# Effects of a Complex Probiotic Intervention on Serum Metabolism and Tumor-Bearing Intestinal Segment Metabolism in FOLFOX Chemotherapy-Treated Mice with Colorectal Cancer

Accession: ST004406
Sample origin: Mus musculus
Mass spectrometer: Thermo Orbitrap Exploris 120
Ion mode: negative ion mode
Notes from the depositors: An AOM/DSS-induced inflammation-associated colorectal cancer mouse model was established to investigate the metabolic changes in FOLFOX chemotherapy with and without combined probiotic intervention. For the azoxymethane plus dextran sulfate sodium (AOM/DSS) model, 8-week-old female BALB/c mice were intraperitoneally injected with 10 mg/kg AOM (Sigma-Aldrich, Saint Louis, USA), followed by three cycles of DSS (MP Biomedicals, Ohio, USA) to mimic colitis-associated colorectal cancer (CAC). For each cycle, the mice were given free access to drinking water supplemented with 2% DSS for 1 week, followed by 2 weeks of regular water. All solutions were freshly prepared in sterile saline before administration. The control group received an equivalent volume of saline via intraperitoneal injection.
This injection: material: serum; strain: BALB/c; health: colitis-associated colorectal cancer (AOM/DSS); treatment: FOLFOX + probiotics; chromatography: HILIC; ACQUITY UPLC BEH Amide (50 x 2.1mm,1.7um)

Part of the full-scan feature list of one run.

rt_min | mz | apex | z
3.42 | 660.452 | 1.1e5 | -
3.43 | 450.978 | 1.3e6 | -
3.43 | 368.975 | 8.6e5 | 1
3.43 | 516.950 | 5.4e5 | -
3.43 | 101.980 | 2.2e5 | -
3.43 | 663.915 | 2.2e5 | -
3.43 | 610.933 | 2.1e5 | -
3.43 | 810.881 | 1.8e5 | -
3.43 | 630.929 | 1.6e5 | -
3.43 | 757.898 | 1.5e5 | -
3.43 | 724.913 | 1.4e5 | -
3.43 | 683.911 | 1.2e5 | -
3.43 | 826.912 | 1.2e5 | -
3.43 | 798.900 | 1.1e5 | -
3.43 | 115.003 | 1.1e5 | -
3.43 | 744.910 | 1.0e5 | -
3.43 | 777.896 | 8.8e4 | -
3.43 | 114.056 | 6.7e4 | -
3.43 | 875.842 | 6.5e4 | -
3.43 | 102.056 | 6.0e4 | -
3.43 | 283.028 | 5.7e4 | -
3.45 | 286.973 | 5.5e5 | -
3.45 | 434.947 | 3.5e5 | 1
3.45 | 704.916 | 3.5e5 | 1
3.45 | 622.914 | 2.5e5 | -
3.45 | 556.942 | 1.5e5 | -
3.45 | 569.932 | 1.4e5 | -
3.45 | 528.930 | 1.2e5 | -
3.45 | 581.912 | 1.1e5 | -
3.45 | 662.907 | 1.1e5 | -
3.45 | 589.928 | 1.0e5 | -
3.45 | 822.859 | 9.9e4 | -
3.45 | 654.890 | 9.5e4 | -
3.45 | 818.900 | 9.0e4 | -
3.45 | 736.892 | 8.4e4 | -
3.45 | 548.927 | 7.8e4 | -
3.45 | 360.988 | 5.3e4 | -
3.45 | 580.903 | 5.2e4 | -
3.45 | 187.108 | 4.9e4 | -
3.45 | 218.006 | 4.7e4 | -
3.46 | 220.118 | 7.1e5 | -
3.46 | 146.082 | 2.9e5 | -
3.46 | 253.216 | 2.4e5 | 1
3.46 | 474.939 | 1.4e5 | -
3.46 | 540.911 | 1.3e5 | -
3.46 | 695.892 | 8.6e4 | -
3.46 | 100.985 | 7.8e4 | -
3.46 | 601.909 | 6.7e4 | -
3.46 | 687.876 | 6.5e4 | -
3.46 | 157.970 | 5.9e4 | -
3.46 | 558.453 | 4.8e4 | -
3.46 | 940.807 | 4.7e4 | -
3.46 | 686.867 | 4.3e4 | -
3.46 | 846.823 | 4.2e4 | -
3.47 | 352.944 | 2.2e5 | -
3.47 | 392.937 | 1.2e5 | -
3.47 | 646.875 | 9.6e4 | -
3.47 | 769.878 | 8.6e4 | -
3.47 | 634.894 | 8.5e4 | -
3.47 | 834.843 | 7.3e4 | -
3.47 | 748.875 | 7.0e4 | -
3.47 | 458.908 | 6.6e4 | -
3.47 | 151.060 | 5.0e4 | -
3.47 | 1013.783 | 4.7e4 | -
3.47 | 707.873 | 3.9e4 | -
3.47 | 666.871 | 3.9e4 | -
3.48 | 204.970 | 3.3e5 | -
3.48 | 201.025 | 2.2e5 | -
3.48 | 123.902 | 1.6e5 | -
3.48 | 270.941 | 1.6e5 | -
3.48 | 194.905 | 1.3e5 | -
3.48 | 182.988 | 9.5e4 | -
3.48 | 171.065 | 8.5e4 | -
3.48 | 310.934 | 7.6e4 | -
3.48 | 781.861 | 6.2e4 | -
3.48 | 793.840 | 5.8e4 | -
3.48 | 376.905 | 5.3e4 | -
3.48 | 262.954 | 4.8e4 | -
3.48 | 188.939 | 4.3e4 | -
3.48 | 805.821 | 4.0e4 | -
3.48 | 858.804 | 3.7e4 | -
3.48 | 228.931 | 3.5e4 | -
3.48 | 932.876 | 3.4e4 | -
3.48 | 643.413 | 3.2e4 | -
3.48 | 895.842 | 2.8e4 | -
3.48 | 384.950 | 2.8e4 | -
3.49 | 131.034 | 1.3e5 | -
3.49 | 148.970 | 7.4e4 | -
3.49 | 216.087 | 6.3e4 | -
3.49 | 164.977 | 6.1e4 | -
3.49 | 725.414 | 4.6e4 | -
3.49 | 628.476 | 3.2e4 | -
3.49 | 321.146 | 3.2e4 | -
3.49 | 735.426 | 2.8e4 | -
3.50 | 799.399 | 3.0e4 | -
3.50 | 718.385 | 2.0e4 | -
3.51 | 286.059 | 1.5e6 | -
3.51 | 368.062 | 3.1e5 | -
3.51 | 239.076 | 2.6e5 | -
3.51 | 242.051 | 1.5e5 | -
3.51 | 202.025 | 2.4e4 | -
3.53 | 173.092 | 1.3e5 | -
3.53 | 173.081 | 8.2e4 | -
3.53 | 258.070 | 2.8e4 | -
3.53 | 158.988 | 2.3e4 | -
3.53 | 159.029 | 2.1e4 | -
3.54 | 249.996 | 3.8e5 | -
3.54 | 121.029 | 3.7e5 | 1
3.54 | 341.108 | 2.9e5 | -
3.54 | 404.103 | 1.1e5 | -
3.54 | 259.129 | 3.5e4 | -
3.54 | 659.921 | 3.2e4 | -
3.54 | 413.961 | 2.6e4 | -
3.54 | 236.952 | 2.2e4 | -
3.55 | 290.019 | 8.7e5 | -
3.55 | 99.006 | 5.6e5 | -
3.55 | 618.920 | 2.4e4 | -
3.55 | 272.882 | 2.2e4 | -
3.57 | 712.900 | 2.3e4 | -
3.58 | 606.940 | 2.6e4 | -
3.58 | 667.938 | 2.1e4 | -
3.58 | 720.889 | 2.0e4 | -
3.58 | 565.939 | 1.9e4 | -
3.59 | 217.119 | 1.1e5 | -
3.59 | 548.956 | 4.6e4 | -
3.59 | 200.053 | 4.4e4 | -
3.59 | 614.930 | 4.3e4 | -
3.59 | 146.973 | 3.5e4 | -
3.59 | 654.920 | 2.5e4 | -
3.59 | 535.956 | 2.0e4 | -
3.61 | 224.023 | 4.0e5 | -
3.61 | 118.051 | 1.6e5 | -
3.61 | 970.478 | 6.5e4 | 2
3.61 | 630.959 | 5.1e4 | -
3.61 | 147.962 | 4.1e4 | -
3.61 | 577.970 | 3.0e4 | -
3.61 | 696.930 | 2.9e4 | -
3.61 | 159.066 | 2.8e4 | -
3.61 | 712.965 | 2.5e4 | -
3.61 | 472.002 | 2.1e4 | -
3.61 | 634.031 | 2.0e4 | -
3.61 | 650.977 | 1.9e4 | -
3.62 | 173.009 | 5.4e4 | -
3.62 | 162.939 | 3.7e4 | -
3.63 | 108.093 | 6.0e4 | -
3.63 | 568.976 | 2.0e4 | -
3.65 | 657.320 | 2.9e5 | 1
3.65 | 313.930 | 3.6e4 | -
3.65 | 146.959 | 3.1e4 | -
3.66 | 150.031 | 7.0e4 | -
3.66 | 683.022 | 5.0e4 | -
3.66 | 519.016 | 3.5e4 | -
3.66 | 765.025 | 2.8e4 | -
3.66 | 637.079 | 2.7e4 | -
3.66 | 593.032 | 1.9e4 | -
3.66 | 105.038 | 1.9e4 | -
3.67 | 203.028 | 1.7e5 | 1
3.67 | 661.040 | 8.5e4 | 1
3.67 | 601.019 | 5.3e4 | -
3.67 | 445.130 | 3.5e4 | -
3.67 | 259.118 | 2.7e4 | -
3.67 | 685.000 | 1.9e4 | -
3.67 | 187.061 | 1.9e4 | -
3.68 | 579.037 | 6.7e4 | 1
3.68 | 577.058 | 6.0e4 | 1
3.68 | 743.042 | 4.1e4 | 1
3.68 | 157.050 | 3.8e4 | -
3.68 | 616.992 | 2.3e4 | -
3.68 | 415.146 | 2.3e4 | -
3.68 | 437.013 | 2.2e4 | -
3.68 | 706.983 | 1.9e4 | -
3.68 | 759.016 | 1.8e4 | -
3.70 | 115.003 | 3.9e5 | -
3.70 | 267.071 | 2.4e5 | -
3.70 | 331.049 | 1.1e5 | 1
3.70 | 391.070 | 1.1e5 | -
3.70 | 495.055 | 1.0e5 | 1
3.70 | 473.073 | 1.0e5 | 1
3.70 | 555.076 | 5.5e4 | 1
3.70 | 677.014 | 3.7e4 | -
3.70 | 829.091 | 3.4e4 | -
3.70 | 723.126 | 2.8e4 | -
3.70 | 429.026 | 2.8e4 | -
3.70 | 453.044 | 2.5e4 | -
3.70 | 476.048 | 2.4e4 | -
3.70 | 698.995 | 2.4e4 | -
3.70 | 681.058 | 2.0e4 | -
3.71 | 249.046 | 1.3e5 | 1
3.71 | 413.052 | 1.2e5 | 1
3.71 | 559.121 | 7.7e4 | 1
3.71 | 581.103 | 6.9e4 | -
3.71 | 309.067 | 6.0e4 | -
3.71 | 747.087 | 5.4e4 | 1
3.71 | 641.124 | 4.5e4 | -
3.71 | 497.035 | 4.4e4 | -
3.71 | 417.097 | 3.9e4 | -
3.71 | 665.085 | 3.8e4 | 1
3.71 | 663.105 | 3.5e4 | -
3.71 | 769.070 | 2.9e4 | -
3.71 | 667.151 | 2.7e4 | -
3.71 | 228.068 | 2.4e4 | -
3.71 | 727.172 | 2.4e4 | -
3.71 | 687.067 | 2.2e4 | -
3.71 | 439.079 | 2.2e4 | -
3.71 | 347.023 | 2.2e4 | -
3.71 | 515.074 | 2.2e4 | -
3.71 | 289.039 | 2.1e4 | -
3.71 | 583.082 | 2.0e4 | 1
3.71 | 562.096 | 1.9e4 | -
3.72 | 477.118 | 9.6e4 | 1
3.72 | 395.115 | 7.3e4 | -
3.72 | 499.100 | 6.7e4 | -
3.72 | 563.166 | 4.4e4 | -
3.72 | 481.163 | 3.4e4 | -
3.72 | 645.169 | 3.3e4 | -
3.72 | 335.094 | 3.2e4 | -
3.72 | 595.011 | 3.1e4 | -
3.72 | 575.095 | 1.9e4 | -
3.72 | 597.077 | 1.8e4 | -
3.75 | 118.051 | 1.1e6 | 1
3.75 | 127.051 | 6.4e5 | 1
3.75 | 298.113 | 4.2e5 | -
3.75 | 284.098 | 4.0e5 | -
3.75 | 227.064 | 3.3e5 | -
3.75 | 128.035 | 2.6e5 | -
3.75 | 135.029 | 2.4e5 | -
3.75 | 182.022 | 1.7e5 | -
3.75 | 146.059 | 1.4e5 | -
3.75 | 480.122 | 1.4e5 | -
3.75 | 484.167 | 1.1e5 | -
3.75 | 566.169 | 1.0e5 | -
3.75 | 215.032 | 1.0e5 | -
3.75 | 399.004 | 9.5e4 | -
3.75 | 506.149 | 8.9e4 | -
3.75 | 173.093 | 8.2e4 | -
3.75 | 277.216 | 7.2e4 | -
3.75 | 164.038 | 6.9e4 | -
3.75 | 305.248 | 6.2e4 | -
3.75 | 191.019 | 5.8e4 | -
3.75 | 648.172 | 5.4e4 | -
3.75 | 683.098 | 5.4e4 | -
3.75 | 420.102 | 5.3e4 | -
3.75 | 586.085 | 5.2e4 | -
3.75 | 105.019 | 5.1e4 | -
3.75 | 98.024 | 5.0e4 | -
3.75 | 163.024 | 4.9e4 | -
3.75 | 253.055 | 4.5e4 | -
3.75 | 504.083 | 4.3e4 | -
3.75 | 115.040 | 3.9e4 | -
3.75 | 283.029 | 3.9e4 | -
3.75 | 142.998 | 3.7e4 | -
3.75 | 241.043 | 3.1e4 | -
3.75 | 567.055 | 3.0e4 | -
3.75 | 291.130 | 2.8e4 | -
3.75 | 191.055 | 2.6e4 | -
3.75 | 245.113 | 2.4e4 | -
3.75 | 164.071 | 2.4e4 | -
3.75 | 146.024 | 2.4e4 | -
3.75 | 111.000 | 2.2e4 | -
3.75 | 143.107 | 2.1e4 | -
3.75 | 220.082 | 2.0e4 | -
3.75 | 203.988 | 1.9e4 | -
3.75 | 177.040 | 1.9e4 | -
3.75 | 223.027 | 1.8e4 | -
3.76 | 89.024 | 1.3e6 | 1
3.76 | 161.045 | 9.5e5 | 1
3.76 | 104.035 | 8.7e5 | -
3.76 | 171.006 | 8.3e5 | -
3.76 | 318.095 | 8.1e5 | -
3.76 | 402.163 | 7.4e5 | 1
3.76 | 73.029 | 6.2e5 | -
3.76 | 193.035 | 6.0e5 | 1
3.76 | 272.085 | 5.5e5 | 1
3.76 | 302.100 | 5.4e5 | 1
3.76 | 256.095 | 5.3e5 | -
3.76 | 573.218 | 5.3e5 | -
3.76 | 210.053 | 4.1e5 | -
3.76 | 99.008 | 3.7e5 | -
3.76 | 101.024 | 3.4e5 | -
3.76 | 319.089 | 3.2e5 | -
3.76 | 282.251 | 3.1e5 | -
3.76 | 253.009 | 3.1e5 | -
3.76 | 103.003 | 3.1e5 | -
3.76 | 398.119 | 2.7e5 | 1
3.76 | 167.043 | 2.6e5 | 1
3.76 | 131.046 | 2.6e5 | -
3.76 | 286.101 | 2.5e5 | -
3.76 | 197.021 | 2.5e5 | -
3.76 | 195.050 | 2.0e5 | -
3.76 | 77.054 | 1.7e5 | -
3.76 | 299.096 | 1.6e5 | -
3.76 | 187.108 | 1.4e5 | -
3.76 | 123.902 | 1.3e5 | -
3.76 | 154.062 | 1.3e5 | -
3.76 | 285.070 | 1.2e5 | -
3.76 | 339.056 | 1.2e5 | -
3.76 | 192.988 | 1.1e5 | -
3.76 | 274.990 | 1.0e5 | -
3.76 | 74.024 | 9.5e4 | -
3.76 | 113.024 | 9.0e4 | -
3.76 | 112.985 | 9.0e4 | -
3.76 | 120.038 | 8.6e4 | -
3.76 | 257.042 | 8.4e4 | -
3.76 | 94.980 | 7.5e4 | -
3.76 | 236.105 | 7.3e4 | -
3.76 | 165.040 | 7.1e4 | -
3.76 | 227.201 | 7.0e4 | 1
3.76 | 168.077 | 7.0e4 | -
3.76 | 102.027 | 6.7e4 | -
3.76 | 233.154 | 6.4e4 | -
3.76 | 129.019 | 5.7e4 | -
3.76 | 109.040 | 5.6e4 | -
3.76 | 317.001 | 5.5e4 | -
3.76 | 284.089 | 5.2e4 | -
3.76 | 562.124 | 5.0e4 | -
3.76 | 279.024 | 5.0e4 | -
3.76 | 221.154 | 4.9e4 | -
3.76 | 338.097 | 4.6e4 | -
3.76 | 87.008 | 4.6e4 | -
3.76 | 356.993 | 4.4e4 | -
3.76 | 481.007 | 4.4e4 | -
3.76 | 413.104 | 4.3e4 | -
3.76 | 378.147 | 4.2e4 | -
3.76 | 246.013 | 4.1e4 | -
3.76 | 90.009 | 4.0e4 | -
3.76 | 329.086 | 4.0e4 | -
3.76 | 248.972 | 4.0e4 | -
3.76 | 652.217 | 3.9e4 | -
3.76 | 200.032 | 3.8e4 | -
3.76 | 309.279 | 3.8e4 | -
3.76 | 71.014 | 3.8e4 | -
3.76 | 189.087 | 3.7e4 | -
3.76 | 570.214 | 3.6e4 | -
3.76 | 75.008 | 3.5e4 | -
3.76 | 588.151 | 3.5e4 | -
3.76 | 202.071 | 3.4e4 | -
3.76 | 322.112 | 3.4e4 | -
3.76 | 85.029 | 3.1e4 | -
3.76 | 174.992 | 3.0e4 | -
3.76 | 307.150 | 2.8e4 | -
3.76 | 207.050 | 2.5e4 | -
3.76 | 116.035 | 2.4e4 | -
3.76 | 126.019 | 2.3e4 | -
3.76 | 160.061 | 2.2e4 | -
3.76 | 270.251 | 2.1e4 | -
3.76 | 87.045 | 2.1e4 | -
3.76 | 592.196 | 2.1e4 | -
3.76 | 297.279 | 2.0e4 | -
3.76 | 311.295 | 2.0e4 | -
3.76 | 750.092 | 1.9e4 | -
3.77 | 131.035 | 3.0e5 | -
3.77 | 189.012 | 2.9e5 | -
3.77 | 228.063 | 2.5e5 | -
3.77 | 319.026 | 7.2e4 | -
3.77 | 206.021 | 6.4e4 | -
3.77 | 361.085 | 4.4e4 | -
3.77 | 231.036 | 4.0e4 | -
3.77 | 142.051 | 3.7e4 | -
3.77 | 388.148 | 3.7e4 | -
3.77 | 229.043 | 3.5e4 | -
3.77 | 155.035 | 3.4e4 | -
3.77 | 199.170 | 3.0e4 | -
3.77 | 299.258 | 2.5e4 | -
3.77 | 361.073 | 2.4e4 | -
3.77 | 250.144 | 2.2e4 | -
3.77 | 114.019 | 2.2e4 | -
3.77 | 209.045 | 2.2e4 | -
3.77 | 257.938 | 2.2e4 | -
3.77 | 220.995 | 2.1e4 | -
3.78 | 188.056 | 4.8e5 | -
3.78 | 201.996 | 2.2e5 | -
3.78 | 216.023 | 1.0e5 | -
3.78 | 278.012 | 5.9e4 | -
3.78 | 258.070 | 3.3e4 | -
3.78 | 307.051 | 2.7e4 | -
3.78 | 221.004 | 2.5e4 | -
3.78 | 186.038 | 2.1e4 | -
3.79 | 121.032 | 6.2e5 | -
3.79 | 311.074 | 3.6e4 | -
3.79 | 146.958 | 3.1e4 | -
3.79 | 368.976 | 3.0e4 | -
3.79 | 661.040 | 2.8e4 | -
3.79 | 555.076 | 2.8e4 | -
3.79 | 220.007 | 2.6e4 | -
3.79 | 371.042 | 2.5e4 | -
3.79 | 677.014 | 2.2e4 | -
3.79 | 641.124 | 2.0e4 | -
3.80 | 214.048 | 3.4e5 | -
3.80 | 425.122 | 5.2e4 | -
3.80 | 577.058 | 2.6e4 | -
3.80 | 146.972 | 2.1e4 | -
3.80 | 240.036 | 1.9e4 | -
3.80 | 595.011 | 1.9e4 | -
3.82 | 273.072 | 3.1e4 | -
3.82 | 511.029 | 2.5e4 | -
3.83 | 174.040 | 6.2e5 | -
3.83 | 487.178 | 3.7e4 | -
3.83 | 342.139 | 2.6e4 | -
3.83 | 450.979 | 2.1e4 | -
3.83 | 509.020 | 1.9e4 | -
